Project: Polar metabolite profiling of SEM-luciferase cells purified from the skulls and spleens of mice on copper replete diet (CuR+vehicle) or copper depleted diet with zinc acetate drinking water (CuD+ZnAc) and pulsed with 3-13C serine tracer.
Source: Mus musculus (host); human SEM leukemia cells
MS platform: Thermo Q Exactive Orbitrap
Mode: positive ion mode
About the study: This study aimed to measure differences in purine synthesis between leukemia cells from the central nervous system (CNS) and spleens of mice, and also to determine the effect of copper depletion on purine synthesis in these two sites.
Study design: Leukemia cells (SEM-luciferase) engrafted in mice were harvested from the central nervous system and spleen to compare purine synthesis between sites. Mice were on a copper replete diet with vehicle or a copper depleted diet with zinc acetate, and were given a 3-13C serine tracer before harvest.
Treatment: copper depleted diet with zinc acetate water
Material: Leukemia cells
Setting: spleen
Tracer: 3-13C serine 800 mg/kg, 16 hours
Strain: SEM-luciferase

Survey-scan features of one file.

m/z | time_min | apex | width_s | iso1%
264.995 | 0.11 | 1.1e5 | 8 | -
126.066 | 0.11 | 7.7e4 | 6 | -
136.075 | 0.13 | 1.0e5 | 15 | -
137.095 | 0.15 | 9.0e4 | 15 | -
228.210 | 0.15 | 7.7e4 | 5 | -
439.357 | 0.17 | 8.8e4 | 11 | -
128.106 | 0.17 | 8.2e4 | 12 | -
336.296 | 0.19 | 9.3e4 | 7 | -
179.034 | 0.21 | 1.2e5 | 30 | -
116.126 | 0.21 | 1.0e5 | 19 | -
278.111 | 0.21 | 8.7e4 | 14 | -
104.107 | 0.21 | 8.5e4 | 14 | -
302.184 | 0.23 | 7.8e4 | 12 | -
284.197 | 0.25 | 1.1e5 | 28 | -
272.214 | 0.25 | 9.2e4 | 12 | -
168.065 | 0.25 | 8.9e4 | 20 | -
796.510 | 0.25 | 7.8e4 | 9 | -
356.226 | 0.27 | 1.0e5 | 15 | -
116.143 | 0.27 | 8.1e4 | 7 | -
182.080 | 0.27 | 7.6e4 | 6 | -
220.130 | 0.29 | 8.1e4 | 5 | -
115.050 | 0.29 | 8.0e4 | 13 | -
198.112 | 0.31 | 1.0e5 | 6 | -
228.119 | 0.31 | 8.8e4 | 16 | -
152.106 | 0.31 | 8.7e4 | 15 | -
98.071 | 0.33 | 6.9e5 | 5 | -
110.071 | 0.33 | 1.6e5 | 7 | -
753.376 | 0.33 | 1.1e5 | 23 | -
283.181 | 0.33 | 9.7e4 | 9 | -
522.218 | 0.33 | 8.4e4 | 14 | -
374.344 | 0.37 | 1.0e5 | 11 | -
147.116 | 0.37 | 9.5e4 | 8 | -
502.213 | 0.37 | 8.8e4 | 6 | -
128.106 | 0.39 | 9.4e4 | 32 | -
210.195 | 0.39 | 6.6e4 | 6 | -
354.971 | 0.41 | 1.1e5 | 15 | -
225.193 | 0.41 | 1.0e5 | 16 | -
216.156 | 0.43 | 1.0e5 | 55 | -
448.207 | 0.43 | 9.2e4 | 14 | -
154.122 | 0.43 | 9.1e4 | 13 | -
124.075 | 0.43 | 8.8e4 | 9 | -
264.151 | 0.43 | 8.4e4 | 7 | -
264.996 | 0.43 | 8.4e4 | 9 | -
375.303 | 0.43 | 8.2e4 | 8 | -
80.166 | 0.43 | 7.5e4 | 7 | -
89.079 | 0.44 | 7.9e4 | 13 | -
284.285 | 0.46 | 8.3e4 | 6 | -
344.300 | 0.46 | 7.6e4 | 19 | -
169.133 | 0.46 | 7.4e4 | 11 | -
647.481 | 0.48 | 2.2e5 | 75 | -
143.081 | 0.48 | 1.0e5 | 15 | -
152.033 | 0.48 | 9.6e4 | 13 | -
466.381 | 0.48 | 9.2e4 | 11 | -
433.305 | 0.48 | 9.2e4 | 11 | -
240.155 | 0.48 | 8.9e4 | 14 | -
152.081 | 0.50 | 1.5e5 | 9 | -
340.866 | 0.50 | 1.5e5 | 88 | -
149.081 | 0.50 | 1.4e5 | 12 | -
117.065 | 0.50 | 1.2e5 | 15 | -
170.092 | 0.50 | 1.1e5 | 9 | -
168.112 | 0.50 | 1.0e5 | 9 | -
303.216 | 0.50 | 8.6e4 | 30 | -
255.094 | 0.50 | 8.4e4 | 8 | -
395.334 | 0.50 | 8.4e4 | 12 | -
74.079 | 0.50 | 8.3e4 | 6 | -
312.114 | 0.52 | 9.5e4 | 34 | -
492.375 | 0.52 | 8.6e4 | 14 | -
142.086 | 0.52 | 8.4e4 | 26 | -
686.405 | 0.52 | 8.2e4 | 20 | -
256.148 | 0.52 | 8.2e4 | 9 | -
309.215 | 0.54 | 9.3e4 | 15 | -
522.218 | 0.54 | 9.3e4 | 7 | -
788.584 | 0.54 | 8.8e4 | 15 | -
311.257 | 0.54 | 8.5e4 | 7 | -
230.135 | 0.56 | 1.1e5 | 21 | -
445.309 | 0.56 | 1.0e5 | 18 | -
328.282 | 0.56 | 8.8e4 | 12 | -
449.311 | 0.56 | 6.8e4 | 9 | -
360.294 | 0.58 | 8.7e4 | 13 | -
198.000 | 0.58 | 8.3e4 | 18 | -
95.060 | 0.60 | 1.0e5 | 28 | -
102.091 | 0.60 | 1.0e5 | 49 | -
162.091 | 0.60 | 1.0e5 | 40 | -
140.106 | 0.60 | 9.6e4 | 29 | -
196.169 | 0.60 | 9.6e4 | 21 | -
228.210 | 0.60 | 8.0e4 | 6 | -
71.940 | 0.60 | 7.5e4 | 9 | -
521.163 | 0.60 | 7.4e4 | 12 | -
313.273 | 0.62 | 1.3e5 | 41 | -
198.112 | 0.62 | 1.0e5 | 49 | -
144.157 | 0.62 | 8.4e4 | 14 | -
312.264 | 0.62 | 7.7e4 | 29 | -
278.238 | 0.64 | 2.8e5 | 43 | -
180.174 | 0.64 | 9.1e4 | 7 | -
103.086 | 0.66 | 2.6e5 | 25 | -
483.379 | 0.66 | 8.8e4 | 8 | -
354.971 | 0.66 | 7.9e4 | 6 | -
132.101 | 0.66 | 7.3e4 | 19 | -
647.379 | 0.68 | 1.8e5 | 67 | 38
215.180 | 0.70 | 8.8e4 | 8 | -
374.344 | 0.70 | 7.0e4 | 7 | -
130.086 | 0.70 | 7.0e4 | 9 | -
647.368 | 0.72 | 2.3e5 | 96 | 46
452.369 | 0.72 | 7.8e4 | 14 | -
360.221 | 0.74 | 1.1e5 | 28 | -
152.034 | 0.74 | 1.0e5 | 28 | -
116.126 | 0.74 | 8.7e4 | 19 | -
178.985 | 0.74 | 8.6e4 | 11 | -
443.395 | 0.74 | 8.0e4 | 25 | -
375.303 | 0.74 | 7.8e4 | 8 | -
274.902 | 0.76 | 2.9e5 | 93 | -
208.131 | 0.76 | 8.6e4 | 20 | -
240.176 | 0.76 | 8.0e4 | 8 | -
147.116 | 0.76 | 7.4e4 | 8 | -
225.193 | 0.76 | 7.0e4 | 12 | -
179.092 | 0.78 | 1.5e5 | 13 | -
138.102 | 0.78 | 1.4e5 | 13 | -
123.091 | 0.78 | 9.9e4 | 12 | -
135.080 | 0.78 | 9.7e4 | 65 | -
216.976 | 0.78 | 9.1e4 | 29 | -
89.071 | 0.78 | 7.5e4 | 9 | -
121.101 | 0.78 | 7.0e4 | 12 | -
150.102 | 0.80 | 8.8e4 | 12 | -
212.199 | 0.80 | 6.9e4 | 6 | -
274.157 | 0.85 | 7.7e4 | 6 | -
124.039 | 0.87 | 1.1e5 | 71 | -
388.250 | 0.87 | 9.7e4 | 40 | -
522.218 | 0.87 | 9.3e4 | 5 | -
354.971 | 0.87 | 7.7e4 | 15 | -
313.106 | 0.87 | 7.6e4 | 16 | -
272.214 | 0.89 | 8.2e4 | 13 | -
173.164 | 0.89 | 7.6e4 | 19 | -
440.918 | 0.91 | 3.2e5 | 42 | -
258.199 | 0.91 | 1.1e5 | 48 | -
814.431 | 0.91 | 1.1e5 | 41 | -
473.314 | 0.91 | 1.0e5 | 8 | -
163.075 | 0.91 | 9.2e4 | 16 | -
140.106 | 0.91 | 9.0e4 | 18 | -
228.210 | 0.91 | 7.0e4 | 9 | -
344.300 | 0.93 | 8.2e4 | 9 | -
71.940 | 0.93 | 7.4e4 | 11 | -
266.907 | 0.93 | 6.6e4 | 11 | -
651.437 | 0.95 | 1.1e5 | 40 | -
168.065 | 0.95 | 1.0e5 | 53 | -
80.947 | 0.95 | 8.7e4 | 19 | -
139.987 | 0.97 | 1.0e5 | 43 | -
238.175 | 0.97 | 1.0e5 | 47 | -
275.223 | 0.97 | 9.6e4 | 16 | -
547.486 | 0.97 | 7.7e4 | 13 | -
234.913 | 0.99 | 4.9e5 | 95 | -
168.945 | 0.99 | 3.3e5 | 75 | -
173.136 | 0.99 | 1.0e5 | 55 | -
302.185 | 0.99 | 9.5e4 | 18 | -
183.137 | 0.99 | 9.5e4 | 7 | -
302.221 | 0.99 | 8.7e4 | 14 | -
278.111 | 1.01 | 9.7e4 | 29 | -
316.198 | 1.01 | 9.4e4 | 28 | -
201.167 | 1.01 | 9.3e4 | 25 | -
240.176 | 1.01 | 8.4e4 | 11 | -
214.226 | 1.01 | 7.6e4 | 11 | -
433.306 | 1.05 | 9.4e4 | 27 | -
301.078 | 1.05 | 8.4e4 | 18 | -
224.161 | 1.05 | 8.3e4 | 21 | -
386.307 | 1.07 | 1.3e5 | 16 | -
99.091 | 1.07 | 1.2e5 | 54 | -
282.269 | 1.07 | 9.0e4 | 13 | -
195.185 | 1.07 | 8.7e4 | 20 | -
421.210 | 1.07 | 8.6e4 | 8 | -
326.291 | 1.09 | 1.0e5 | 27 | -
312.114 | 1.09 | 9.5e4 | 32 | -
180.174 | 1.09 | 7.4e4 | 6 | -
517.322 | 1.11 | 1.6e5 | 18 | -
328.161 | 1.11 | 7.9e4 | 11 | -
368.148 | 1.13 | 1.0e5 | 89 | -
144.927 | 1.17 | 4.7e5 | 78 | -
357.130 | 1.17 | 3.3e5 | 72 | -
397.118 | 1.17 | 1.2e5 | 29 | -
258.162 | 1.17 | 1.1e5 | 48 | -
170.153 | 1.17 | 1.1e5 | 29 | -
359.355 | 1.17 | 1.1e5 | 19 | -
120.065 | 1.17 | 1.1e5 | 15 | -
142.086 | 1.17 | 1.1e5 | 15 | -
196.096 | 1.17 | 9.8e4 | 41 | -
302.221 | 1.17 | 9.3e4 | 9 | -
188.127 | 1.17 | 8.9e4 | 8 | -
186.112 | 1.17 | 8.5e4 | 13 | -
236.159 | 1.17 | 8.5e4 | 35 | -
185.164 | 1.17 | 7.6e4 | 11 | -
208.131 | 1.17 | 7.5e4 | 14 | -
504.330 | 1.18 | 1.7e5 | 56 | -
333.286 | 1.18 | 1.2e5 | 97 | -
448.207 | 1.18 | 1.0e5 | 29 | -
230.243 | 1.18 | 1.0e5 | 6 | -
259.080 | 1.18 | 1.0e5 | 11 | -
228.119 | 1.18 | 9.9e4 | 13 | -
215.180 | 1.18 | 9.6e4 | 16 | -
452.369 | 1.18 | 9.4e4 | 23 | -
147.080 | 1.18 | 7.6e4 | 8 | -
522.218 | 1.20 | 1.2e5 | 40 | -
240.155 | 1.20 | 8.5e4 | 14 | -
